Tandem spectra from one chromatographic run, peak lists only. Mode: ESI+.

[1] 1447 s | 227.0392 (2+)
56.1453 3
63.1270 3
89.0163 4
113.8992 4
121.1564 3
173.9029 4
227.0391 15
229.0368 100
231.0175 12

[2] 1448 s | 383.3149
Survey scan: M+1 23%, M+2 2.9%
57.0701 99
64.0907 14
67.0543 17
71.0855 100
81.0698 71
85.1012 77
95.0854 96
121.1238 14
155.1429 83
311.3714 21
349.2606 18
383.3205 86

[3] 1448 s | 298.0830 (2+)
267.9989 3
282.0510 9
284.0303 18
300.0616 100

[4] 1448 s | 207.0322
52.0763 4
73.0469 8
75.0265 6
164.8867 5
169.0347 10
191.0005 11
192.9794 9
207.0314 100

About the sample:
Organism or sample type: Homo sapiens
Mass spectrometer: Thermo Q Exactive Orbitrap
Time: 24 hours
Strain: A549
Genotype: wild type
Material: lung cancer cells
Method: reversed phase C18, positive mode
Treatment: 13C3 serine tracer
Study: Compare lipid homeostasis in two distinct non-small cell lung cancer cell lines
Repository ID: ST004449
